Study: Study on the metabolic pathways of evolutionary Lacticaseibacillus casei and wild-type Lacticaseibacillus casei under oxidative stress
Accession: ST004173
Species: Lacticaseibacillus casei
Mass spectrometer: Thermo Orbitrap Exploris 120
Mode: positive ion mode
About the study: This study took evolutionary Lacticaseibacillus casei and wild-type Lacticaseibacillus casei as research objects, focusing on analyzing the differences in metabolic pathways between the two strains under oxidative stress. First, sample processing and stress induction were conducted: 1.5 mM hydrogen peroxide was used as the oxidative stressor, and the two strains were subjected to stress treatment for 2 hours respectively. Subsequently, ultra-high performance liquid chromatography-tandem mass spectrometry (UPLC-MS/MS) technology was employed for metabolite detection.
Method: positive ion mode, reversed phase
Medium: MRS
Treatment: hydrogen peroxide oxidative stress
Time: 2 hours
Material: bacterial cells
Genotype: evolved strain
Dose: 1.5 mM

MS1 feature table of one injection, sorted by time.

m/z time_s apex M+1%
613.3403 219 3.0e7 30
553.3341 219 1.6e7 30
692.4059 219 2.0e8 33
675.3795 219 8.6e7 33
574.3431 219 1.7e7 28
697.3615 219 1.7e7 35
338.1932 219 1.0e8 37
346.7065 219 3.3e7 35
277.1181 219 2.3e7 18
720.4378 219 1.8e7 41
326.7091 220 3.3e7 32
652.4111 220 3.4e8 32
318.1958 220 1.1e8 30
635.3847 220 1.1e8 30
680.4427 220 4.1e7 33
479.2771 220 2.6e7 47
496.2763 220 2.5e7 26
657.3665 220 2.3e7 34
360.2063 221 1.8e8 36
736.4322 221 1.7e8 36
211.1439 221 1.5e8 12
368.7196 221 7.7e7 33
534.3481 221 6.5e7 26
719.4057 221 6.0e7 34
377.2331 221 4.3e7 35
517.3215 221 2.4e7 -
764.4646 221 1.6e7 35
100.0756 221 1.5e7 -
618.3693 221 2.5e7 29
601.3426 221 1.6e7 32
501.2902 222 4.5e7 46
509.8035 222 1.7e7 49
518.3176 222 1.6e7 49
345.2206 222 3.8e7 36
696.4372 222 2.1e8 34
340.2088 222 1.6e8 34
348.7221 222 9.0e7 31
679.4108 222 6.2e7 32
357.2354 222 4.7e7 32
724.4691 222 2.5e7 35
701.3929 222 1.5e7 31
382.2193 222 1.9e8 38
763.4319 222 3.4e7 32
780.4584 223 9.7e7 39
390.7327 223 9.1e7 37
399.2459 223 6.5e7 38
523.3033 223 6.5e7 53
578.3742 223 5.5e7 28
531.8165 223 2.6e7 55
540.3299 223 2.2e7 61
561.3479 223 2.2e7 -
558.3282 223 4.4e7 31
662.3956 223 2.0e7 34
379.7075 223 1.0e8 39
758.4078 223 5.3e7 42
362.2220 224 1.5e8 36
740.4634 224 1.2e8 35
545.3164 224 9.9e7 56
379.2485 224 8.1e7 34
723.4371 224 2.9e7 32
768.4960 224 1.5e7 42
404.2324 224 1.8e8 39
370.7352 224 1.1e8 34
412.7457 224 1.0e8 41
421.2589 224 8.3e7 42
824.4844 224 5.8e7 40
553.8296 224 4.1e7 47
562.3431 224 3.5e7 50
435.2750 224 1.8e7 35
807.4579 224 1.7e7 41
622.4005 225 4.8e7 33
584.3560 225 4.7e7 56
245.1282 225 3.1e7 16
605.3745 225 1.9e7 -
567.3294 225 1.3e8 53
575.8427 225 5.0e7 58
636.3393 225 2.2e7 37
415.2773 225 1.9e7 40
706.4217 225 1.8e7 38
384.2351 225 1.2e8 35
392.7484 225 8.8e7 37
443.2721 225 6.8e7 44
401.2617 225 6.5e7 39
784.4896 225 5.9e7 41
426.2455 225 1.1e8 42
434.7588 225 7.4e7 42
868.5107 225 3.1e7 45
211.1439 226 1.9e8 12
589.3424 226 1.5e8 59
606.3693 226 5.9e7 61
508.2982 226 1.6e7 47
597.8559 226 6.3e7 62
666.4268 226 3.7e7 36
550.7921 226 3.2e7 67
611.3557 227 2.0e8 60
448.2587 227 9.3e7 44
406.2482 227 8.8e7 42
628.3823 227 7.6e7 58
414.7614 227 7.5e7 35
619.8690 227 7.2e7 69
456.7720 227 6.4e7 46
423.2747 227 5.3e7 43
465.2853 227 5.0e7 49
828.5159 227 3.1e7 40
912.5369 227 1.8e7 43
367.2141 227 1.7e7 29
437.2905 227 1.6e7 44
633.3688 227 1.9e8 65
530.2956 227 1.3e8 31
650.3956 227 8.9e7 57
641.8822 227 8.9e7 60
470.2718 228 5.7e7 48
428.2612 228 5.4e7 43
436.7744 228 4.9e7 37
445.2877 228 4.3e7 40
487.2982 228 3.9e7 41
552.3241 228 3.3e7 54
710.4530 228 2.7e7 33
347.2168 228 1.7e7 37
872.5419 228 1.5e7 46
478.7850 228 4.5e7 38
389.2272 228 1.7e7 37
672.4086 228 9.0e7 69
663.8953 228 9.0e7 61
655.3820 229 2.0e8 66
574.3372 229 3.8e7 56
500.7982 229 2.5e7 54
509.3117 229 2.5e7 52
582.8505 229 1.7e7 61
677.3950 229 1.7e8 68
694.4217 229 9.8e7 65
685.9083 229 8.1e7 75
450.2745 229 3.3e7 40
458.7876 229 3.0e7 41
492.2849 229 3.0e7 59
467.3008 229 2.8e7 41
613.3775 229 1.8e7 48
411.2401 229 1.6e7 32
369.2299 229 1.6e7 36
596.3504 229 4.3e7 53
604.8639 230 1.9e7 61
699.4082 230 1.4e8 71
716.4348 230 7.5e7 70
707.9215 230 6.9e7 70
472.2866 230 2.2e7 39
466.6077 230 1.9e7 62
514.2981 230 1.7e7 54
522.8114 230 1.5e7 48
618.3636 230 4.5e7 66
635.3903 230 2.1e7 59
481.6176 230 2.0e7 -
480.8009 230 1.6e7 45
489.3141 230 1.6e7 56
721.4214 230 1.1e8 80
738.4480 230 6.9e7 75
729.9347 230 5.7e7 71
626.8770 230 2.0e7 66
648.8902 231 2.4e7 54
245.1283 231 1.4e8 16
743.4346 231 7.8e7 73
760.4610 231 5.9e7 70
640.3769 231 4.6e7 60
751.9478 231 4.2e7 65
481.2833 231 2.9e7 11
657.4036 231 2.1e7 72
495.9587 231 4.0e7 81
501.6342 231 1.5e7 60
510.6341 232 4.4e7 71
562.8208 232 1.0e8 65
782.4741 232 5.4e7 74
765.4476 232 5.3e7 78
662.3901 232 4.8e7 61
773.9607 232 2.7e7 85
679.4166 232 2.7e7 64
670.9034 232 2.5e7 58
516.3105 232 2.2e7 54
525.3092 232 4.0e7 77
795.9738 232 2.0e7 88
530.9850 232 1.6e7 93
804.4874 233 4.0e7 78
684.4031 233 3.9e7 72
787.4608 233 3.1e7 78
701.4299 233 2.7e7 83
692.9165 233 2.0e7 62
809.4740 233 2.0e7 79
539.9850 233 3.6e7 81
706.4164 233 3.2e7 68
826.5004 233 3.0e7 78
100.0757 233 1.7e7 -
723.4430 233 2.9e7 73
557.0115 233 1.7e7 78
714.9297 233 1.6e7 72
554.6604 234 2.8e7 84
560.3365 234 1.8e7 64
745.4563 234 2.8e7 74
728.4298 234 2.2e7 72
569.3349 234 2.2e7 82
848.5136 234 1.8e7 85
586.3625 234 1.5e7 74
445.2444 234 2.3e7 52
